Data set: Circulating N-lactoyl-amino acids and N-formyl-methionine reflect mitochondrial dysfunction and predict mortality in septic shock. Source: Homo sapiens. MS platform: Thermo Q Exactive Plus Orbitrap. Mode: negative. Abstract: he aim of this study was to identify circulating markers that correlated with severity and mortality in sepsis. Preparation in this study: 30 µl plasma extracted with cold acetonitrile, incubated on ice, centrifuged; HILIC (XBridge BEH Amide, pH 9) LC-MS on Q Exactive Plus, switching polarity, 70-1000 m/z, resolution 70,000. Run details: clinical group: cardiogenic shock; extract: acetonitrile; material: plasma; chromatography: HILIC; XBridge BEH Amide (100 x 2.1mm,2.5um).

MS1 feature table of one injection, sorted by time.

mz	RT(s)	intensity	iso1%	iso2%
303.099	88	1.5e5	-	-
79.266	88	1.3e5	-	-
359.187	88	1.3e5	-	-
185.082	88	1.0e5	-	-
248.111	88	9.8e4	-	-
142.051	90	8.5e5	-	-
205.123	90	8.1e5	20	-
179.108	90	7.9e5	-	-
159.118	90	6.6e5	-	-
892.608	90	4.9e5	61	-
241.181	90	4.0e5	-	-
331.192	90	3.9e5	-	-
402.075	90	3.2e5	-	-
454.091	90	2.8e5	-	-
127.897	90	2.6e5	-	-
249.094	90	2.6e5	-	-
181.992	90	2.5e5	-	-
149.133	90	2.3e5	-	-
455.093	90	2.2e5	-	-
243.197	90	1.5e5	-	-
447.134	90	1.4e5	-	-
681.266	90	1.3e5	-	-
258.088	90	1.3e5	-	-
269.140	90	1.3e5	-	-
854.591	90	1.1e5	-	-
852.610	90	1.1e5	-	-
177.092	90	1.0e5	-	-
200.039	91	7.6e5	-	-
611.242	91	5.8e5	35	-
823.561	91	5.8e5	40	-
236.105	91	5.0e5	-	-
679.269	91	4.0e5	-	-
499.234	91	3.8e5	-	-
309.171	91	2.3e5	-	-
404.208	91	2.3e5	-	-
838.561	91	2.2e5	-	-
851.594	91	2.1e5	-	-
257.176	91	2.0e5	-	-
225.957	91	1.9e5	-	-
847.560	91	1.8e5	76	-
220.147	91	1.6e5	-	-
519.406	91	1.2e5	-	-
473.364	91	9.7e4	-	-
748.529	92	8.8e5	45	-
593.479	92	8.5e5	41	-
292.102	92	8.0e5	15	-
774.545	92	6.3e5	65	-
239.165	92	5.1e5	-	-
271.228	92	4.5e5	20	-
173.072	92	4.2e5	-	-
788.523	92	4.1e5	-	-
595.495	92	4.1e5	46	-
219.114	92	3.8e5	-	-
163.076	92	3.7e5	-	-
135.056	92	2.8e5	-	-
825.576	92	2.8e5	-	-
592.467	92	2.6e5	-	-
827.594	92	2.5e5	-	-
772.529	92	2.4e5	-	-
445.332	92	2.2e5	-	-
146.926	92	1.7e5	-	-
830.592	92	1.1e5	-	-
607.459	92	9.1e4	-	-
93.038	92	8.2e4	-	-
148.924	92	7.8e4	-	-
137.020	93	7.3e5	-	-
750.544	93	5.5e5	51	-
776.559	93	4.8e5	56	-
722.513	93	4.7e5	37	-
279.996	93	3.8e5	-	-
814.561	93	3.3e5	47	-
147.118	93	3.1e5	-	-
435.203	93	3.0e5	-	-
90.734	93	2.8e5	-	-
284.223	93	2.2e5	-	-
150.056	93	1.9e5	-	-
90.958	93	1.6e5	-	-
90.845	93	1.3e5	-	-
609.474	93	1.3e5	-	-
349.123	93	1.1e5	-	-
517.390	93	8.5e4	-	-
180.111	93	8.1e4	-	-
175.002	93	8.1e4	-	-
91.069	93	7.6e4	-	-
742.540	94	9.2e5	39	-
801.576	94	6.5e5	47	-
425.255	94	6.4e5	-	-
480.161	94	6.1e5	-	-
180.103	94	5.7e5	-	-
245.082	94	4.2e5	-	-
726.544	94	3.1e5	-	-
149.097	94	2.1e5	-	-
744.556	94	2.0e5	56	-
804.576	94	1.1e5	-	-
167.035	95	7.3e5	-	-
422.128	95	6.9e5	21	-
85.005	95	6.4e5	-	-
445.190	95	6.0e5	27	-
79.957	95	5.7e5	-	-
716.524	95	5.4e5	36	-
215.165	95	5.2e5	-	-
115.076	95	5.1e5	-	-
148.040	95	5.1e5	-	-
121.102	95	4.1e5	-	-
155.108	95	3.9e5	-	-
279.614	95	3.7e5	-	-
191.108	95	3.5e5	-	-
368.073	95	3.0e5	-	-
247.073	95	2.6e5	-	-
227.997	95	2.0e5	-	-
232.119	95	1.5e5	-	-
387.185	95	1.4e5	-	-
267.091	95	1.1e5	-	-
232.561	95	1.1e5	-	-
80.965	95	9.2e4	-	-
123.057	95	5.1e4	-	-
509.288	97	7.4e5	-	-
82.954	97	7.1e5	-	-
221.082	97	6.0e5	-	-
173.061	97	5.3e5	-	-
107.050	97	5.3e5	-	-
151.040	97	4.9e5	-	-
507.273	97	4.9e5	-	-
157.996	97	4.4e5	-	-
759.566	97	4.0e5	40	-
431.211	97	3.8e5	26	-
321.071	97	3.7e5	-	-
596.172	97	3.6e5	-	-
229.087	97	3.6e5	-	-
84.951	97	3.2e5	-	-
293.140	97	3.2e5	-	-
287.223	97	2.9e5	-	-
857.518	97	2.9e5	-	-
201.150	97	2.7e5	-	-
195.066	97	2.3e5	-	-
203.129	97	2.2e5	-	-
175.076	97	2.1e5	-	-
309.207	97	1.9e5	-	-
465.286	97	1.9e5	-	-
265.089	97	1.8e5	-	-
233.067	97	1.6e5	-	-
280.622	97	1.6e5	-	-
128.035	97	1.6e5	-	-
265.075	97	1.4e5	-	-
537.417	97	1.2e5	-	-
223.061	97	1.1e5	-	-
217.087	97	1.0e5	-	-
829.606	97	1.0e5	-	-
303.054	97	9.5e4	-	-
251.129	97	9.2e4	-	-
103.004	97	8.5e4	-	-
90.732	97	6.9e4	-	-
134.895	98	5.1e5	-	-
413.182	98	5.0e5	-	-
761.582	98	4.5e5	40	-
225.111	98	4.2e5	-	-
209.118	98	2.7e5	-	-
132.868	98	2.5e5	-	-
484.094	98	2.3e5	-	-
173.118	98	2.0e5	-	-
181.087	98	1.9e5	-	-
733.550	98	1.7e5	-	-
439.374	98	1.3e5	-	-
136.892	98	1.2e5	-	-
790.562	98	1.0e5	-	-
437.218	98	1.0e5	-	-
199.134	98	7.4e4	-	-
136.863	98	6.6e4	-	-
423.239	99	5.4e5	27	-
211.059	99	3.9e5	-	-
85.030	99	3.9e5	-	-
263.129	99	3.5e5	-	-
222.114	99	1.9e5	-	-
247.083	99	1.4e5	-	-
628.362	99	1.1e5	-	-
134.865	99	1.1e5	-	-
888.634	99	1.0e5	-	-
493.046	99	9.5e4	-	-
278.086	99	8.1e4	-	-
178.051	99	6.0e4	-	-
227.033	99	4.3e4	-	-
141.092	100	6.1e5	-	-
389.044	100	3.8e5	-	-
177.040	100	3.0e5	-	-
284.112	100	2.4e5	-	-
133.066	100	2.1e5	-	-
511.072	100	1.7e5	-	-
391.041	100	1.3e5	-	-
297.124	100	1.1e5	-	-
128.072	100	9.2e4	-	-
336.160	100	9.1e4	-	-
483.131	100	8.7e4	-	-
426.214	100	8.4e4	-	-
110.976	100	7.3e4	-	-
98.036	100	6.0e4	-	-
150.002	100	5.6e4	-	-
372.073	101	6.2e5	-	-
309.078	101	5.9e5	-	-
626.346	101	5.3e5	38	-
565.363	101	4.2e5	28	-
604.361	101	4.0e5	-	-
254.623	101	3.6e5	29	-
585.331	101	3.1e5	-	-
568.362	101	2.9e5	-	-
583.338	101	2.3e5	-	-
487.328	101	2.2e5	-	-
226.018	101	2.1e5	-	-
650.404	101	1.8e5	-	-
493.091	101	1.5e5	-	-
506.325	101	1.4e5	-	-
397.223	101	1.2e5	-	-
481.281	101	1.1e5	-	-
253.135	101	1.0e5	-	-
597.292	101	1.0e5	-	-
197.082	101	8.4e4	-	-
167.066	101	7.8e4	-	-
179.071	101	6.0e4	-	-
134.047	101	4.6e4	-	-
449.255	102	5.8e5	24	-
526.295	102	4.9e5	-	-
556.326	102	4.4e5	-	-
624.388	102	3.9e5	31	-
584.174	102	2.4e5	-	-
581.321	102	2.0e5	-	-
576.331	102	1.7e5	-	-
504.308	102	1.6e5	-	-
566.346	102	1.3e5	-	-
648.389	102	1.2e5	-	-
254.073	102	9.5e4	-	-
129.041	102	7.1e4	-	-
150.921	102	5.0e4	-	-
87.020	102	3.6e4	-	-
557.320	104	5.9e5	27	-
552.331	104	4.2e5	-	-
540.331	104	2.6e5	26	-
502.295	104	1.7e5	-	-
287.612	104	1.5e5	-	-
129.005	104	1.0e5	-	-
161.914	104	8.3e4	-	-
127.001	104	5.2e4	-	-
174.056	104	4.2e4	-	-
146.966	105	7.7e5	-	-
219.907	105	2.6e5	-	-
221.905	105	1.2e5	-	-
819.553	105	6.9e4	-	-
221.800	105	6.9e4	-	-
223.798	105	6.4e4	-	-
440.192	105	5.4e4	-	-
225.796	105	4.2e4	-	-
214.833	105	4.1e4	-	-
452.278	106	7.3e5	23	-
129.073	106	1.4e5	-	-
510.073	106	1.4e5	-	-
821.567	106	9.2e4	-	-
394.056	106	8.2e4	-	-
483.061	106	6.6e4	-	-
103.957	106	6.6e4	-	-
191.056	106	6.2e4	-	-
217.988	106	5.5e4	-	-
248.111	106	3.9e4	-	-
129.052	107	4.8e5	-	-
113.097	107	4.3e5	-	-
92.035	107	2.8e5	-	-
526.315	107	9.4e4	-	-
474.263	107	6.7e4	-	-
95.025	108	2.2e5	-	-
117.019	108	1.1e5	-	-
153.019	108	9.2e4	-	-
142.095	108	6.4e4	-	-
315.042	108	5.8e4	-	-
130.095	108	5.3e4	-	-
236.971	108	5.3e4	-	-
257.070	108	4.5e4	-	-
139.076	108	4.3e4	-	-
117.030	109	4.2e5	-	-
483.224	109	2.9e5	38	-
438.138	109	2.3e5	-	-
300.131	109	2.2e5	-	-
177.103	109	9.7e4	-	-
263.023	109	9.3e4	-	-
481.073	109	8.4e4	-	-
825.063	109	7.6e4	-	-
216.078	109	7.5e4	-	-
807.344	109	6.4e4	-	-
505.205	109	6.4e4	-	-
169.018	109	5.1e4	-	-
105.038	109	4.7e4	-	-
180.055	109	4.0e4	-	-
200.093	109	3.8e4	-	-
116.043	111	8.1e5	-	-
113.097	111	7.3e5	9	-
707.237	111	5.5e5	28	11
239.093	111	5.5e5	15	-
511.165	111	1.6e5	32	-
164.035	111	1.6e5	-	-
427.270	111	1.0e5	-	-
331.062	111	1.0e5	-	-
115.003	111	8.7e4	-	-
115.023	111	8.6e4	-	-
493.047	111	6.9e4	-	-
78.817	111	6.5e4	-	-
685.229	111	6.4e4	-	-
329.233	111	4.2e4	-	-
268.998	111	3.7e4	-	-
74.033	111	2.5e4	-	-
133.992	112	6.3e5	-	-
87.045	112	5.8e5	6	-
170.068	112	4.0e5	-	-
488.160	112	1.7e5	-	-
124.052	112	1.4e5	-	-
115.035	112	1.3e5	-	-
125.900	112	1.0e5	-	-
87.007	112	9.7e4	-	-
356.808	112	9.0e4	-	-
349.570	112	8.4e4	-	-
106.041	112	8.2e4	-	-
243.056	112	7.1e4	-	-
150.004	112	6.6e4	-	-
249.113	112	5.9e4	-	-
124.040	112	5.7e4	-	-
213.078	112	5.7e4	-	-
95.014	112	4.7e4	-	-
142.062	113	7.6e5	-	-
524.237	113	1.8e5	-	-
127.076	113	1.3e5	-	-
352.944	113	1.3e5	-	-
353.242	113	8.8e4	-	-
172.088	113	5.9e4	-	-
156.024	113	5.4e4	-	-
225.186	113	5.3e4	-	-
156.001	113	5.2e4	-	-
188.072	114	1.9e5	-	-
353.086	114	1.9e5	-	-
437.143	114	1.8e5	-	-
115.036	114	1.8e5	-	-
286.116	114	1.7e5	-	-
211.084	114	1.2e5	-	-
491.190	114	1.1e5	-	-
184.044	114	1.1e5	-	-
585.331	114	8.4e4	-	-
115.045	114	7.4e4	-	-
80.965	114	7.2e4	-	-
172.958	114	5.4e4	-	-
115.026	114	4.8e4	-	-
108.020	114	4.6e4	-	-
223.170	114	4.3e4	-	-
87.045	115	6.9e5	5	-
75.009	115	2.2e5	-	-
390.142	115	2.0e5	-	-
112.052	115	1.8e5	-	-
117.019	115	1.6e5	-	-
177.122	115	1.5e5	-	-
711.341	115	1.4e5	-	-
252.070	115	1.1e5	-	-
125.900	115	1.1e5	-	-
353.093	115	8.6e4	-	-
392.139	115	7.3e4	-	-
122.025	115	5.9e4	-	-
149.061	115	5.4e4	-	-
581.241	115	4.8e4	-	-
135.971	115	4.2e4	-	-
120.057	115	4.0e4	-	-
205.044	115	3.2e4	-	-
145.087	116	1.1e5	-	-
375.143	116	9.0e4	-	-
136.991	116	6.4e4	-	-
504.172	118	7.4e5	25	-
73.030	118	6.7e5	-	-
119.035	118	4.8e5	-	-
453.086	118	4.5e5	28	-
242.176	118	1.8e5	-	-
78.818	118	1.2e5	-	-
745.285	118	8.1e4	-	-
160.040	118	7.7e4	-	-
176.834	118	6.2e4	-	-
171.056	118	5.1e4	-	-
278.990	118	4.9e4	-	-
78.706	119	6.1e5	-	-
729.311	119	3.7e5	45	-
78.594	119	3.3e5	-	-
469.208	119	2.7e5	35	-
103.004	119	1.7e5	-	-
115.037	119	1.7e5	-	-
171.103	119	1.5e5	-	-
150.004	119	9.2e4	-	-
183.066	119	8.5e4	-	-
540.231	119	6.8e4	-	-
102.038	119	4.0e4	-	-
85.005	120	5.9e5	-	-
140.047	120	1.5e5	-	-
447.206	120	1.3e5	-	-
76.970	120	6.4e4	-	-
227.129	120	6.3e4	-	-
122.036	120	5.7e4	-	-
215.015	120	4.7e4	-	-
121.259	120	4.0e4	-	-
126.019	120	2.9e4	-	-
352.938	121	3.3e5	-	-
353.236	121	2.0e5	-	-
353.376	121	1.9e5	-	-
